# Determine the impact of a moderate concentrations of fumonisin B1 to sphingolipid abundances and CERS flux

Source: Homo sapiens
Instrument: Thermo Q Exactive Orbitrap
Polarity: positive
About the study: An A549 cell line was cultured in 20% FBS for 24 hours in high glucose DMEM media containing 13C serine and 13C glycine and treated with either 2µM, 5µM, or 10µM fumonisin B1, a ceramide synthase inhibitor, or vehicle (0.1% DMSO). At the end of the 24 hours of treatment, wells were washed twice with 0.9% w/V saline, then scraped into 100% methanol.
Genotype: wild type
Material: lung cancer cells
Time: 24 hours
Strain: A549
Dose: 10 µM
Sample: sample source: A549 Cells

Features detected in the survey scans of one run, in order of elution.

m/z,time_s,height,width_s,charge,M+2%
504.307,495,3.3e5,5,1,-
536.318,495,2.5e5,5,1,-
413.324,495,2.3e5,13,1,-
341.306,495,2.0e5,6,1,-
526.289,495,2.0e5,5,1,-
506.314,495,1.8e5,5,1,-
562.469,495,1.6e5,8,-,-
447.382,496,1.1e6,5,1,-
425.400,496,4.5e5,5,1,-
407.389,496,2.6e5,5,1,-
442.426,496,2.5e5,6,1,-
461.398,496,2.5e5,6,1,-
364.343,497,4.2e5,5,1,-
347.316,497,2.7e5,5,1,-
369.298,497,2.1e5,5,1,-
348.312,497,2.3e5,5,1,-
832.638,497,2.0e5,5,1,-
532.341,497,1.6e5,6,1,28
353.267,498,1.2e6,5,1,-
331.285,498,7.3e5,5,1,-
313.274,498,5.6e5,6,1,-
586.315,498,1.9e5,5,1,-
554.464,499,6.9e5,5,1,-
436.356,500,1.6e5,6,-,-
572.370,500,1.4e5,6,1,-
550.388,500,8.1e5,6,1,5
311.295,501,2.9e5,9,1,-
788.612,501,2.6e5,5,1,-
543.420,503,7.0e5,5,1,4
327.290,504,2.5e5,11,1,-
325.272,504,1.8e5,5,1,-
510.438,504,5.6e5,5,1,5
303.290,504,3.6e5,5,1,-
320.316,504,2.2e5,4,1,-
393.298,504,1.8e5,5,-,-
565.401,504,1.5e5,5,1,-
678.472,505,2.8e5,8,1,14
744.585,505,2.5e5,5,1,-
508.341,505,1.4e5,6,1,26
706.467,506,2.6e5,8,1,10
538.388,507,2.0e5,6,1,-
495.442,507,1.7e5,7,1,-
501.372,509,2.7e5,5,-,-
360.353,509,1.4e5,5,1,-
700.559,510,2.4e5,5,1,-
466.411,511,3.1e5,6,1,-
379.282,511,1.5e5,5,1,-
449.384,511,1.3e5,5,1,-
399.326,513,1.4e5,6,1,-
459.266,514,5.4e5,4,1,-
508.377,514,5.4e5,6,1,-
651.382,514,3.2e5,5,1,-
656.532,514,2.8e5,5,1,-
542.413,516,3.9e5,6,-,-
538.388,516,5.2e5,5,1,-
581.375,516,4.6e5,4,1,-
439.319,516,2.9e5,5,-,-
623.359,516,2.9e5,4,1,32
498.452,516,2.9e5,7,1,-
422.384,516,2.5e5,5,-,-
481.426,516,2.2e5,8,1,-
463.414,516,2.1e5,6,1,-
371.163,516,1.9e5,68,-,-
770.599,516,1.4e5,5,1,-
506.327,517,5.6e5,4,1,-
560.369,517,4.7e5,4,1,-
503.408,517,4.2e5,6,1,-
517.424,517,3.3e5,5,1,-
530.359,517,2.7e5,4,1,-
629.479,517,1.9e5,5,-,-
607.498,517,1.8e5,5,1,-
440.322,517,1.7e5,7,-,-
505.424,517,1.7e5,5,1,-
673.364,517,1.5e5,5,-,-
475.413,517,1.4e5,10,-,-
693.456,517,1.4e5,5,-,-
443.341,517,1.4e5,7,-,-
689.537,517,1.4e5,6,1,-
673.539,517,1.3e5,6,-,-
617.512,517,1.3e5,6,-,-
635.497,517,4.7e5,5,1,-
532.375,517,4.6e5,4,1,-
510.393,517,4.2e5,5,1,-
613.515,517,4.0e5,5,1,-
307.261,517,3.6e5,4,-,-
564.395,517,3.2e5,4,-,-
667.555,517,1.7e5,5,1,-
891.770,517,1.5e5,4,1,-
421.329,517,1.5e5,6,-,-
546.354,517,1.4e5,5,-,-
541.421,518,1.6e5,4,-,-
365.278,518,1.5e5,5,-,-
591.533,518,1.4e5,4,-,-
357.147,518,1.4e5,97,-,-
575.465,519,5.3e5,6,1,-
383.284,519,2.2e5,7,-,-
497.382,519,1.9e5,6,1,-
353.285,519,1.7e5,5,-,-
561.450,519,1.6e5,7,1,-
628.195,519,7.1e5,5,1,31
533.455,519,6.9e5,4,1,-
511.283,519,2.8e5,5,1,-
355.070,519,2.3e5,5,-,-
589.481,519,1.9e5,7,1,-
463.376,519,1.5e5,10,-,-
457.193,519,1.5e5,4,-,-
308.144,519,1.4e5,4,-,-
407.314,520,3.1e5,5,1,-
612.505,520,2.2e5,6,-,-
320.256,520,2.1e5,4,-,-
480.312,520,2.1e5,6,1,-
393.298,520,2.0e5,6,1,-
551.392,520,1.9e5,6,1,-
369.352,520,8.2e5,5,1,-
360.352,520,3.6e5,5,1,-
488.312,520,2.1e5,6,-,-
545.336,521,8.4e5,5,1,-
466.330,521,5.6e5,5,1,19
510.294,521,1.3e5,6,-,-
408.309,524,1.3e6,5,1,3
424.283,524,2.8e5,5,1,-
439.358,524,2.5e5,5,1,-
362.303,524,1.4e5,5,1,-
793.629,525,1.7e5,3,1,-
771.647,525,1.5e5,4,1,-
406.293,525,1.4e5,5,-,-
378.358,525,1.3e5,6,-,-
568.479,525,2.3e5,5,1,-
682.547,526,1.3e5,5,1,-
708.482,526,1.5e5,7,1,-
363.253,527,4.5e5,15,1,-
358.368,528,4.6e5,6,1,-
524.453,532,1.7e5,5,1,-
340.394,532,1.8e5,15,1,-
473.282,533,1.5e6,5,1,5
417.219,533,2.3e5,4,1,-
393.373,533,1.8e5,6,1,-
490.309,533,1.8e5,5,1,-
339.287,534,1.9e5,5,1,-
992.748,535,1.4e5,5,1,21
417.370,537,2.5e5,5,1,-
395.389,537,1.2e6,5,1,3
412.415,537,5.7e5,5,1,-
480.426,538,1.3e5,4,-,-
408.309,539,8.0e5,5,1,-
424.283,539,1.8e5,5,1,-
948.721,539,1.8e5,6,1,18
771.646,539,1.7e5,4,1,-
793.629,539,1.5e5,4,1,-
327.289,539,1.4e5,6,1,-
656.406,541,8.9e5,5,1,24
306.277,541,1.3e5,5,1,-
552.403,542,5.1e5,6,1,6
474.314,542,1.7e5,5,1,-
463.415,542,1.8e5,8,1,-
904.694,543,2.4e5,5,1,19
379.318,543,2.1e5,4,1,-
313.274,544,2.2e5,6,-,-
355.321,544,1.9e5,5,1,-
620.429,544,1.9e5,6,1,-
708.481,544,1.4e5,5,1,-
379.282,544,1.8e5,5,1,-
357.300,545,2.1e5,5,1,-
482.457,547,2.3e5,9,1,-
465.430,547,3.9e5,9,1,-
447.420,547,2.6e5,8,1,-
860.668,548,3.3e5,5,1,14
487.412,548,1.5e5,9,1,-
467.446,549,3.3e5,5,1,-
449.435,549,1.4e5,6,1,-
489.428,550,1.1e6,5,1,4
484.473,550,3.6e5,5,1,-
503.444,550,2.6e5,6,1,-
381.298,550,1.1e6,5,1,-
341.305,550,5.1e5,5,1,-
376.342,550,3.0e5,5,1,-
682.421,550,2.5e5,6,1,28
359.315,551,5.6e5,5,1,-
332.292,551,5.2e5,5,1,-
816.641,552,3.9e5,5,1,12
905.478,552,1.6e5,5,2,-
657.235,552,2.2e5,5,1,-
927.460,552,2.0e5,5,2,-
327.289,554,1.4e5,5,-,-
421.329,555,2.7e5,5,1,-
399.347,555,1.8e5,5,1,-
772.615,556,4.8e5,5,1,10
312.326,557,2.9e5,5,1,-
559.470,558,1.5e5,10,-,-
702.214,560,7.1e5,5,1,42
728.589,561,4.7e5,5,1,9
423.323,563,6.2e5,4,1,-
313.321,565,4.8e5,5,1,-
342.337,565,2.8e5,5,1,-
325.310,565,2.1e5,5,1,-
622.444,566,1.7e5,5,1,-
393.297,566,1.5e5,5,1,-
536.408,566,1.3e5,6,1,-
684.562,566,4.7e5,5,1,8
311.294,566,3.4e5,6,1,-
